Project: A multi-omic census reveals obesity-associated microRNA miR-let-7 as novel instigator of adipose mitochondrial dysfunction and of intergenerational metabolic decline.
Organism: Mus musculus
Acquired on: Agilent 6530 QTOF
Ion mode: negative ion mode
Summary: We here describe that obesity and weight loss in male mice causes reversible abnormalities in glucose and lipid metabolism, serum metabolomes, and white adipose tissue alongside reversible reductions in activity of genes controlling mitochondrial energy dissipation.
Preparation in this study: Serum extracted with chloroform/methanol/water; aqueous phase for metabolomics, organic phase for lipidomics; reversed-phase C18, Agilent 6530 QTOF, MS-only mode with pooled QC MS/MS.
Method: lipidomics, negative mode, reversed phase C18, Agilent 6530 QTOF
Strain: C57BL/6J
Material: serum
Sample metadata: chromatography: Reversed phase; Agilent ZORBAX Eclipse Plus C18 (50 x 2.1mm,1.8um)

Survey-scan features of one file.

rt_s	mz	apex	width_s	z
660	381.229	1.2e3	7	-
660	1079.986	1.1e3	3	-
660	441.001	1.7e3	4	-
660	948.902	1.4e3	9	1
660	581.025	1.3e3	4	-
660	622.004	1.2e3	32	-
660	768.998	1.2e3	20	-
661	374.995	2.4e3	6	-
661	159.076	2.4e3	36	-
661	203.028	1.6e3	14	-
661	581.032	1.5e3	35	-
661	203.101	1.2e3	31	-
661	483.139	1.1e3	12	-
661	421.157	2.3e3	32	-
661	580.395	1.5e3	13	-
661	396.984	1.2e3	7	-
662	276.994	2.2e3	5	-
662	806.995	1.5e3	71	-
662	920.860	1.2e3	9	-
662	138.021	1.3e3	9	-
662	269.244	1.2e3	8	-
662	859.009	1.0e3	33	-
663	1079.978	1.3e3	67	-
663	195.086	1.1e3	5	-
663	302.998	1.2e3	4	-
663	865.022	1.1e3	45	-
664	225.021	1.9e3	7	-
664	469.270	1.2e3	6	-
664	974.919	1.1e3	5	-
664	171.097	1.1e3	6	-
664	225.995	1.4e3	22	-
664	238.996	1.3e3	8	-
664	379.091	1.2e3	4	-
665	472.010	1.2e3	5	-
665	983.004	1.5e3	57	-
665	798.041	1.3e3	66	-
665	174.005	1.1e3	6	-
666	337.228	1.8e3	16	-
666	146.971	1.2e3	7	-
666	711.014	1.1e3	34	-
666	604.998	1.6e3	6	-
667	240.979	1.8e3	31	-
667	238.999	1.4e3	5	-
667	464.135	1.1e3	18	-
667	321.208	1.0e3	19	-
668	269.247	1.9e3	3	-
668	441.001	1.7e3	6	-
668	958.971	1.1e3	55	-
668	308.001	1.1e3	5	-
668	283.033	2.7e3	4	-
668	695.009	2.3e3	218	-
668	441.252	1.3e3	26	-
668	745.010	1.2e3	14	-
668	286.182	1.1e3	9	-
669	292.200	1.2e3	36	-
669	271.085	1.1e3	14	-
669	769.008	1.1e3	5	-
669	1053.898	1.1e3	5	-
669	353.203	2.5e3	30	-
669	297.151	1.4e3	13	-
669	373.200	1.2e3	7	-
669	377.095	1.1e3	11	-
670	269.245	1.8e3	24	-
670	195.085	1.3e3	2	-
670	365.263	1.2e3	18	-
670	419.235	1.1e3	10	-
670	212.096	1.1e3	6	-
670	335.218	1.1e3	12	-
670	301.008	1.6e3	42	-
670	423.138	1.5e3	7	-
670	302.999	1.3e3	7	-
670	554.007	1.3e3	14	-
670	297.244	1.2e3	24	-
671	376.101	2.8e3	83	-
671	179.059	1.8e3	9	-
671	826.999	1.1e3	14	-
671	717.029	1.1e3	11	-
671	341.112	2.1e3	6	-
671	397.225	1.7e3	34	-
671	248.964	1.6e3	2	-
671	340.123	1.6e3	77	-
671	382.129	1.3e3	10	-
671	693.008	1.3e3	10	-
671	859.007	1.2e3	4	-
671	948.999	1.2e3	9	-
672	227.200	2.0e3	21	-
672	1037.006	1.5e3	5	-
672	487.301	1.5e3	5	-
672	403.120	1.5e3	28	-
672	529.022	1.3e3	4	-
672	489.283	1.3e3	22	-
672	499.166	1.1e3	24	-
672	307.028	2.3e3	67	-
672	684.978	1.9e3	98	-
672	381.167	1.4e3	9	-
672	382.134	1.3e3	11	-
672	415.305	1.3e3	68	-
672	274.963	1.3e3	29	-
672	156.026	1.2e3	6	-
672	469.277	1.1e3	9	-
673	253.031	2.0e3	50	-
673	299.143	1.6e3	9	-
673	352.212	1.6e3	53	-
673	379.085	1.3e3	6	-
673	160.060	1.2e3	13	-
673	306.215	1.2e3	9	-
674	396.986	1.2e3	16	-
674	930.976	1.2e3	22	-
674	359.184	1.1e3	4	-
674	160.975	2.9e3	174	-
674	319.230	2.7e3	37	-
674	531.005	2.0e3	19	-
674	474.401	1.4e3	50	-
675	299.147	1.5e3	6	-
675	238.996	1.4e3	5	-
675	294.180	1.4e3	27	-
675	202.036	1.1e3	4	-
675	284.266	1.5e3	25	-
675	181.067	1.3e3	2	-
675	138.020	1.1e3	15	-
676	531.467	1.8e3	75	-
676	325.183	2.5e3	38	-
676	337.230	2.3e3	22	-
676	241.216	1.6e3	22	-
676	381.229	1.4e3	50	-
676	219.004	1.3e3	6	-
676	212.095	1.2e3	3	-
676	480.980	1.1e3	30	-
677	217.122	2.4e3	18	-
677	253.033	2.0e3	15	-
677	367.356	1.6e3	20	-
677	378.098	1.3e3	4	-
677	948.988	1.2e3	4	-
678	256.235	2.5e3	74	-
678	353.204	2.5e3	41	-
678	203.029	2.0e3	39	-
678	745.016	1.2e3	6	-
678	581.392	1.1e3	82	-
678	523.326	1.1e3	5	-
678	159.076	2.8e3	20	-
678	155.028	1.9e3	22	-
678	238.998	1.4e3	6	-
678	261.134	1.3e3	11	-
678	381.159	1.2e3	4	-
679	311.168	2.9e3	59	-
679	363.250	1.7e3	45	-
679	1037.017	1.4e3	21	-
679	139.007	1.4e3	22	-
679	397.229	1.4e3	9	-
679	219.008	1.4e3	3	-
679	171.096	1.2e3	12	-
679	704.007	1.1e3	143	-
679	663.018	1.1e3	9	-
679	375.178	1.9e3	119	-
679	195.082	1.1e3	4	-
680	356.965	1.7e3	26	-
680	202.031	1.1e3	5	-
680	786.013	1.1e3	10	-
680	171.134	1.0e3	7	-
680	449.005	2.0e3	53	-
680	539.999	1.1e3	24	-
681	339.199	1.8e3	36	-
681	299.140	1.6e3	3	-
681	181.070	1.4e3	7	-
681	308.004	1.2e3	5	-
681	378.097	1.1e3	4	-
681	379.094	1.1e3	5	-
681	983.003	1.7e3	26	-
681	179.059	1.6e3	25	-
681	717.031	1.4e3	6	-
681	745.007	1.2e3	4	-
681	359.188	1.1e3	5	-
682	198.975	2.1e3	100	-
682	134.046	1.8e3	71	-
682	389.289	1.8e3	94	-
682	423.138	1.4e3	3	-
682	241.215	1.6e3	11	-
683	101.018	1.6e3	8	-
683	284.265	1.3e3	8	-
683	851.000	1.1e3	33	-
683	209.004	2.2e3	116	-
683	307.031	1.8e3	4	-
683	240.097	1.8e3	63	-
683	768.998	1.1e3	7	-
683	138.019	1.1e3	4	-
683	814.989	1.0e3	5	-
684	288.013	2.7e3	4	-
684	657.017	1.0e3	84	-
685	613.004	2.4e3	149	-
685	307.999	1.3e3	9	-
685	489.289	1.3e3	16	-
685	732.990	1.3e3	12	-
685	365.028	2.8e3	145	-
685	529.023	1.6e3	6	-
685	1037.006	1.3e3	4	-
685	827.009	1.3e3	10	-
685	745.020	1.2e3	3	-
686	693.013	1.2e3	9	-
686	888.995	1.1e3	63	-
686	930.983	1.1e3	35	-
687	307.026	1.9e3	6	-
687	271.087	1.4e3	15	-
687	212.100	1.2e3	11	-
687	288.015	2.6e3	10	-
687	487.304	1.7e3	66	-
687	274.961	1.5e3	33	-
687	441.254	1.4e3	13	-
688	553.029	1.6e3	69	-
688	504.129	1.1e3	11	-
688	128.034	1.1e3	30	-
689	299.144	1.5e3	4	-
689	225.997	1.2e3	5	-
689	531.004	1.9e3	15	-
689	469.203	1.8e3	10	-
689	382.133	1.5e3	22	-
689	403.117	1.3e3	3	-
690	198.976	1.8e3	17	-
690	102.933	1.2e3	61	-
690	636.012	1.1e3	4	-
690	560.990	1.7e3	72	-
690	284.268	1.4e3	12	-
690	859.010	1.2e3	37	-
690	169.060	1.1e3	9	-
690	1094.974	1.0e3	13	-
691	240.979	1.7e3	19	-
691	139.005	1.4e3	8	-
691	241.091	1.1e3	4	-
692	337.224	1.5e3	12	-
692	238.997	1.5e3	16	-
692	611.010	1.3e3	29	-
692	463.187	1.2e3	4	-
692	138.022	1.2e3	12	-
692	113.071	2.3e3	16	-
692	376.100	2.3e3	21	-
692	100.998	2.0e3	16	-
692	472.003	1.5e3	8	-
692	775.014	1.2e3	32	-
692	160.060	1.1e3	7	-
692	234.974	1.0e3	6	-
693	867.008	1.9e3	145	-
693	367.013	1.1e3	9	-
693	422.994	1.4e3	65	-
693	401.136	1.3e3	13	-
693	139.009	1.2e3	3	-
693	294.180	1.1e3	7	-
694	325.183	1.9e3	13	-
694	227.200	1.4e3	43	-
694	200.972	1.0e3	3	-
694	423.137	1.6e3	8	-
694	663.027	1.5e3	33	-
694	403.118	1.3e3	20	-
694	299.192	1.1e3	15	-
695	217.122	2.3e3	5	-
695	397.224	1.4e3	14	-
695	130.944	1.2e3	40	-
695	198.037	1.2e3	18	-
695	629.019	1.2e3	36	-
695	693.021	1.1e3	6	-
695	622.006	1.1e3	19	-
696	387.196	2.7e3	4	-
696	219.006	1.6e3	28	-
696	101.017	1.7e3	5	-
696	454.115	1.1e3	9	-
696	379.085	1.1e3	8	-
697	635.028	1.5e3	44	-
697	423.132	1.3e3	4	-
697	261.131	1.2e3	3	-
697	379.094	1.2e3	8	-
697	139.007	1.1e3	11	-
697	385.000	1.1e3	9	-
697	359.185	1.1e3	19	-
697	308.002	1.3e3	11	-
697	739.012	1.1e3	36	-
698	253.030	2.1e3	3	-
698	469.202	1.8e3	5	-
698	170.006	1.2e3	12	-
698	726.971	1.1e3	5	-
698	529.013	1.6e3	25	-
698	465.014	1.4e3	50	-
698	1030.999	1.1e3	29	-
698	212.097	1.1e3	5	-
699	464.135	1.4e3	24	-
699	301.005	1.2e3	8	-
699	383.009	1.2e3	4	-
699	138.022	1.2e3	4	-
699	294.178	1.1e3	7	-
699	179.058	1.7e3	31	-
699	487.303	1.6e3	18	-
699	1004.967	1.1e3	10	-
700	337.231	1.6e3	9	-
700	299.143	1.4e3	5	-
700	483.132	1.1e3	11	-
700	225.022	1.9e3	34	-
701	523.001	1.8e3	18	-
701	356.966	1.6e3	21	-
701	471.035	1.6e3	6	-
701	538.024	1.2e3	27	-
701	217.121	2.2e3	5	-
701	269.244	1.1e3	5	-
702	159.076	2.4e3	5	-
702	181.067	1.3e3	16	-
702	234.975	1.3e3	9	-
702	142.118	1.2e3	6	-
702	337.226	1.2e3	3	-
702	155.029	1.7e3	9	-
702	895.011	1.2e3	5	-
703	113.071	2.5e3	8	-
703	195.082	1.2e3	5	-
703	401.129	1.0e3	6	-
703	717.028	1.2e3	23	-
703	693.008	1.2e3	11	-
703	271.085	1.1e3	5	-
704	101.018	1.8e3	6	-
704	827.010	1.2e3	31	-
704	483.140	1.2e3	12	-
704	385.001	1.4e3	4	-
704	174.004	1.2e3	6	-
704	233.028	1.1e3	3	-
704	908.999	1.1e3	64	-
705	440.998	2.1e3	94	-
705	627.216	1.1e3	14	-
705	288.015	2.9e3	11	-
705	611.007	1.5e3	6	-
705	560.996	1.4e3	5	-
706	253.031	2.1e3	9	-
706	529.010	1.8e3	5	-
706	174.002	1.4e3	33	-
706	489.288	1.3e3	17	-
706	793.007	1.1e3	30	-
706	529.017	1.5e3	10	-
706	203.098	1.0e3	5	-
707	469.203	2.1e3	14	-
707	182.988	1.3e3	8	-
707	139.005	1.2e3	2	-
707	958.977	1.1e3	37	-
707	463.183	1.2e3	4	-
707	241.096	1.1e3	8	-
708	309.170	1.8e3	3	-
709	220.999	1.8e3	18	-
709	611.014	1.5e3	5	-
709	401.134	1.2e3	7	-
709	181.070	1.0e3	5	-
709	978.979	1.3e3	5	-
709	711.012	1.2e3	9	-
710	146.970	1.5e3	31	-
710	142.116	1.3e3	3	-
710	169.064	1.1e3	16	-
710	456.020	1.0e3	6	-
710	447.021	2.7e3	12	-
710	581.033	1.7e3	30	-
710	471.029	1.7e3	83	-
710	299.143	1.4e3	4	-
710	745.022	1.4e3	7	-
711	956.980	2.4e3	195	-
711	225.995	1.7e3	40	-
711	303.000	1.3e3	39	-
711	192.958	1.2e3	8	-
711	947.003	1.1e3	19	-
711	990.995	1.1e3	7	-
712	297.240	1.1e3	8	-
712	217.122	2.2e3	2	-
712	469.283	1.3e3	6	-
713	301.007	1.5e3	5	-
713	219.004	1.8e3	7	-
713	635.031	1.6e3	13	-
713	1018.995	1.4e3	21	-
713	301.012	1.2e3	4	-
713	769.004	1.2e3	42	-
713	859.012	1.2e3	21	-
713	269.241	1.2e3	13	-
714	447.026	2.8e3	12	-
714	531.008	2.0e3	9	-
714	202.029	1.4e3	8	-
714	212.097	1.0e3	6	-
715	156.027	1.1e3	15	-
715	724.997	1.7e3	149	-
715	174.003	1.3e3	13	-
715	181.068	1.1e3	4	-
715	367.019	1.0e3	4	-
716	642.995	1.8e3	208	-
716	217.121	2.3e3	9	-
716	520.968	2.2e3	145	-
716	449.005	1.8e3	9	-
716	423.128	1.5e3	39	-
716	493.020	1.2e3	43	-
716	469.273	1.2e3	3	-
716	467.006	1.0e3	6	-
717	471.029	1.8e3	6	-
717	376.101	1.6e3	14	-
717	447.019	2.7e3	4	-
717	337.228	1.6e3	10	-
717	483.135	1.1e3	4	-
718	401.131	1.3e3	10	-
718	422.991	1.2e3	15	-
718	233.028	1.2e3	11	-
718	1059.002	1.1e3	10	-
718	128.034	1.0e3	25	-
718	520.963	2.0e3	4	-
719	613.009	2.2e3	117	-
719	299.145	1.5e3	3	-
